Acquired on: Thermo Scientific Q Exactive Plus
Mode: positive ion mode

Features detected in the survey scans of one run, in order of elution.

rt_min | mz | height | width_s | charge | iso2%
12.61 | 486.2293 | 1.0e6 | 3 | 1 | -
12.61 | 265.1317 | 6.1e5 | 2 | - | -
12.61 | 471.3395 | 5.9e5 | 5 | 2 | -
12.61 | 427.3141 | 5.6e5 | 5 | 2 | -
12.61 | 399.3252 | 4.9e5 | 4 | - | -
12.61 | 234.6131 | 4.8e5 | 4 | - | -
12.62 | 264.1317 | 2.2e6 | 3 | 2 | -
12.62 | 110.5216 | 2.1e6 | 4 | - | -
12.62 | 92.0368 | 2.0e6 | 53 | - | -
12.62 | 376.2590 | 2.0e6 | 3 | 1 | -
12.62 | 316.2844 | 6.7e5 | 2 | - | -
12.62 | 449.3263 | 6.3e5 | 5 | 2 | -
12.62 | 704.5140 | 4.9e5 | 5 | 1 | -
12.63 | 360.3104 | 2.8e6 | 3 | 1 | -
12.65 | 376.3053 | 3.4e6 | 2 | 1 | -
12.65 | 299.2692 | 5.9e5 | 2 | - | -
12.65 | 764.7153 | 5.8e5 | 3 | - | -
12.65 | 749.7054 | 4.5e5 | 2 | 3 | -
12.66 | 630.4411 | 8.2e5 | 13 | - | -
12.66 | 660.4880 | 5.0e5 | 6 | 1 | -
12.67 | 99.0135 | 1.4e6 | 28 | - | -
12.67 | 159.9690 | 9.5e5 | 17 | - | -
12.69 | 490.1699 | 1.6e6 | 5 | - | -
12.69 | 97.5143 | 1.5e6 | 59 | - | -
12.69 | 473.1434 | 1.1e6 | 3 | - | -
12.69 | 200.9954 | 9.7e5 | 17 | - | -
12.70 | 135.0786 | 1.3e6 | 4 | - | -
12.70 | 256.2268 | 4.6e5 | 7 | - | -
12.70 | 634.3779 | 4.5e5 | 4 | - | -
12.71 | 714.4923 | 2.6e6 | 3 | 1 | -
12.71 | 599.4353 | 1.6e6 | 6 | 1 | -
12.71 | 119.0822 | 6.9e5 | 4 | - | -
12.71 | 482.3312 | 6.9e5 | 5 | 1 | -
12.71 | 730.5228 | 5.9e5 | 3 | - | -
12.71 | 566.3811 | 5.1e5 | 4 | - | -
12.72 | 94.0476 | 4.0e6 | 2 | - | -
12.72 | 120.0886 | 2.9e6 | 2 | - | -
12.72 | 107.0853 | 2.9e6 | 3 | - | -
12.72 | 295.1173 | 2.6e6 | 3 | - | -
12.72 | 460.2686 | 2.2e6 | 9 | 1 | -
12.72 | 91.0540 | 2.0e6 | 4 | - | -
12.72 | 446.1434 | 2.0e6 | 4 | 1 | -
12.72 | 458.2530 | 2.0e6 | 3 | - | -
12.72 | 165.0755 | 2.0e6 | 3 | - | -
12.72 | 94.1591 | 1.9e6 | 2 | - | -
12.72 | 84.0809 | 1.9e6 | 130 | - | -
12.72 | 883.3328 | 1.8e6 | 2 | - | -
12.72 | 244.0741 | 1.7e6 | 4 | 2 | -
12.72 | 133.0647 | 1.6e6 | 2 | - | -
12.72 | 511.3468 | 1.4e6 | 5 | 1 | -
12.72 | 443.6735 | 1.3e6 | 2 | - | -
12.72 | 264.5873 | 1.2e6 | 4 | 2 | -
12.72 | 94.0460 | 1.1e6 | 3 | - | -
12.72 | 335.0572 | 9.7e5 | 4 | - | -
12.72 | 256.5820 | 9.5e5 | 4 | - | -
12.72 | 621.4173 | 9.1e5 | 5 | - | -
12.72 | 136.0834 | 9.1e5 | 4 | - | -
12.72 | 858.3766 | 9.0e5 | 2 | 2 | -
12.72 | 272.2944 | 8.4e5 | 6 | - | -
12.72 | 94.5982 | 8.0e5 | 2 | - | -
12.72 | 917.9254 | 7.5e5 | 3 | - | -
12.72 | 533.3279 | 7.2e5 | 4 | - | -
12.72 | 236.0686 | 7.0e5 | 4 | - | -
12.72 | 276.0953 | 6.6e5 | 5 | 2 | -
12.72 | 446.2527 | 6.4e5 | 7 | 1 | -
12.72 | 105.0696 | 6.2e5 | 3 | - | -
12.72 | 147.0649 | 5.9e5 | 2 | - | -
12.72 | 895.4097 | 5.7e5 | 5 | 2 | -
12.72 | 234.0710 | 5.5e5 | 5 | - | -
12.72 | 522.3548 | 5.4e5 | 4 | - | -
12.72 | 542.3521 | 5.2e5 | 4 | - | -
12.72 | 262.5352 | 5.2e5 | 5 | - | -
12.72 | 449.1243 | 5.0e5 | 2 | - | -
12.72 | 94.7097 | 4.6e5 | 3 | - | -
12.74 | 515.1351 | 1.8e6 | 5 | 1 | 21
12.74 | 453.1665 | 1.0e6 | 7 | 1 | -
12.74 | 556.3682 | 8.0e5 | 5 | 1 | -
12.74 | 867.3696 | 7.3e5 | 5 | 1 | -
12.74 | 851.8864 | 6.8e5 | 4 | - | -
12.74 | 315.2526 | 6.0e5 | 2 | - | -
12.74 | 478.3289 | 6.0e5 | 3 | 1 | -
12.74 | 279.2316 | 5.8e5 | 8 | - | -
12.74 | 500.3424 | 5.5e5 | 4 | 2 | -
12.74 | 873.3970 | 4.9e5 | 4 | 2 | -
12.75 | 807.3579 | 8.1e5 | 5 | 2 | -
12.75 | 829.3706 | 7.0e5 | 4 | 2 | -
12.75 | 401.3410 | 4.6e5 | 2 | - | -
12.75 | 456.3162 | 4.5e5 | 2 | - | -
12.76 | 89.5066 | 3.8e6 | 59 | - | -
12.76 | 110.5216 | 2.3e6 | 20 | - | -
12.76 | 417.3357 | 1.8e6 | 2 | 1 | -
12.76 | 440.2846 | 1.4e6 | 5 | 1 | -
12.76 | 468.2796 | 9.2e5 | 4 | - | -
12.76 | 115.9639 | 8.8e5 | 60 | - | -
12.76 | 111.9682 | 6.5e5 | 58 | - | -
12.76 | 399.3252 | 6.3e5 | 2 | - | -
12.76 | 785.3447 | 6.1e5 | 4 | 2 | -
12.76 | 130.5215 | 5.3e5 | 36 | - | -
12.76 | 113.0165 | 5.0e5 | 62 | - | -
12.76 | 698.4769 | 4.4e5 | 5 | 2 | -
12.78 | 763.3317 | 7.3e5 | 4 | 2 | -
12.78 | 741.3190 | 6.2e5 | 4 | 2 | -
12.78 | 676.9665 | 5.1e5 | 3 | - | -
12.78 | 674.4676 | 4.9e5 | 4 | - | -
12.78 | 107.5171 | 4.8e5 | 45 | - | -
12.78 | 718.4922 | 4.4e5 | 3 | - | -
12.79 | 466.3520 | 5.6e5 | 3 | - | -
12.79 | 632.4387 | 4.5e5 | 3 | 2 | -
12.80 | 109.0223 | 1.8e6 | 60 | - | -
12.80 | 716.5081 | 1.2e6 | 2 | 1 | -
12.80 | 297.2421 | 1.1e6 | 3 | 1 | -
12.80 | 409.3418 | 7.4e5 | 3 | - | -
12.80 | 610.4256 | 5.2e5 | 4 | 2 | -
12.80 | 719.3063 | 4.7e5 | 4 | 2 | -
12.82 | 286.3101 | 1.1e6 | 4 | - | -
12.82 | 90.5067 | 6.6e5 | 64 | - | -
12.82 | 588.4124 | 5.7e5 | 4 | 2 | -
12.82 | 152.9947 | 5.4e5 | 55 | - | -
12.83 | 141.9584 | 2.1e6 | 42 | - | -
12.83 | 99.0135 | 1.6e6 | 31 | - | -
12.83 | 566.3995 | 6.9e5 | 5 | 2 | -
12.83 | 97.9686 | 6.8e5 | 43 | - | -
12.84 | 99.5121 | 2.6e6 | 67 | - | -
12.84 | 100.5098 | 1.0e6 | 57 | - | -
12.84 | 314.3050 | 9.5e5 | 5 | 1 | -
12.84 | 373.2734 | 8.4e5 | 4 | - | -
12.84 | 525.3622 | 5.5e5 | 5 | - | -
12.85 | 542.3888 | 2.9e6 | 5 | 1 | 20
12.85 | 614.4464 | 1.5e6 | 7 | 1 | -
12.85 | 522.3733 | 8.9e5 | 5 | 2 | -
12.85 | 98.0135 | 8.3e5 | 58 | - | -
12.87 | 478.3472 | 9.4e5 | 5 | 2 | -
12.87 | 500.3602 | 8.3e5 | 5 | 2 | -
12.88 | 454.3004 | 3.2e6 | 5 | 1 | -
12.88 | 456.3342 | 8.6e5 | 5 | 2 | -
12.89 | 200.9954 | 1.1e6 | 14 | - | -
12.89 | 223.9882 | 8.4e5 | 68 | - | -
12.89 | 415.3200 | 7.7e5 | 4 | - | -
12.89 | 526.3574 | 7.6e5 | 5 | 1 | -
12.89 | 434.3212 | 5.7e5 | 5 | 2 | -
12.91 | 244.2269 | 3.6e6 | 3 | 1 | -
12.91 | 184.9854 | 1.0e6 | 43 | - | -
12.93 | 227.2004 | 1.7e6 | 3 | - | -
12.93 | 111.5217 | 6.2e5 | 64 | - | -
12.95 | 112.0178 | 3.2e6 | 62 | - | -
12.95 | 138.9951 | 1.0e6 | 43 | - | -
12.95 | 256.2996 | 9.5e5 | 8 | 1 | -
12.95 | 141.9832 | 8.9e5 | 44 | - | -
12.95 | 718.5296 | 4.6e5 | 6 | 1 | -
12.96 | 385.3418 | 2.5e6 | 3 | - | -
12.96 | 139.9877 | 2.3e6 | 82 | - | -
12.96 | 193.1747 | 9.1e5 | 3 | - | -
12.96 | 109.5215 | 8.1e5 | 44 | - | -
12.96 | 688.4828 | 7.5e5 | 9 | 1 | -
12.96 | 346.3312 | 6.3e5 | 4 | - | -
12.96 | 529.3626 | 5.3e5 | 5 | 2 | -
12.96 | 551.3756 | 4.3e5 | 5 | 2 | -
12.97 | 507.3497 | 5.8e5 | 4 | 2 | -
12.97 | 108.5174 | 5.7e5 | 69 | - | -
12.97 | 207.0173 | 4.9e5 | 67 | - | -
12.99 | 330.3361 | 3.5e6 | 3 | 1 | -
12.99 | 374.3623 | 1.1e6 | 4 | 1 | -
12.99 | 120.0253 | 5.1e5 | 75 | - | -
13.00 | 488.2447 | 2.8e6 | 4 | 1 | 26
13.00 | 657.4771 | 1.2e6 | 6 | 1 | 11
13.00 | 247.1290 | 1.1e6 | 3 | 2 | -
13.00 | 679.4587 | 9.9e5 | 4 | 1 | -
13.00 | 382.0869 | 9.3e5 | 2 | - | -
13.00 | 398.3045 | 7.1e5 | 2 | - | -
13.00 | 485.3364 | 7.0e5 | 4 | 2 | -
13.00 | 447.2180 | 6.9e5 | 4 | - | -
13.00 | 466.3517 | 6.5e5 | 2 | - | -
13.00 | 600.3943 | 5.5e5 | 4 | 1 | -
13.00 | 617.4080 | 5.3e5 | 3 | - | -
13.00 | 243.2104 | 4.8e5 | 2 | - | -
13.00 | 215.1792 | 4.8e5 | 2 | - | -
13.00 | 839.5108 | 4.7e5 | 2 | - | -
13.01 | 383.3302 | 1.9e6 | 4 | 1 | -
13.01 | 701.3701 | 1.7e6 | 2 | 1 | -
13.01 | 696.4150 | 1.6e6 | 3 | 1 | -
13.01 | 355.2837 | 1.4e6 | 3 | - | -
13.01 | 569.3884 | 7.8e5 | 6 | 1 | -
13.01 | 540.3725 | 7.1e5 | 4 | 1 | -
13.01 | 614.4096 | 6.0e5 | 5 | - | -
13.01 | 591.3701 | 5.6e5 | 6 | - | -
13.01 | 463.3235 | 5.4e5 | 4 | 2 | -
13.01 | 263.2368 | 5.4e5 | 2 | - | -
13.02 | 401.3408 | 3.2e6 | 3 | 1 | -
13.02 | 639.4465 | 4.4e5 | 5 | 2 | -
13.04 | 163.9904 | 1.4e6 | 58 | - | -
13.04 | 416.3547 | 1.0e6 | 3 | - | -
13.04 | 526.3209 | 5.7e5 | 5 | 1 | -
13.05 | 110.5215 | 2.0e6 | 6 | - | -
13.05 | 146.9801 | 1.5e6 | 142 | - | -
13.05 | 462.3419 | 6.5e5 | 3 | - | -
13.05 | 617.4336 | 6.0e5 | 6 | 2 | -
13.06 | 498.3263 | 1.6e6 | 5 | 1 | -
13.06 | 595.4205 | 6.3e5 | 6 | 2 | -
13.08 | 299.2578 | 9.5e5 | 3 | - | -
13.08 | 573.4073 | 7.7e5 | 6 | 2 | -
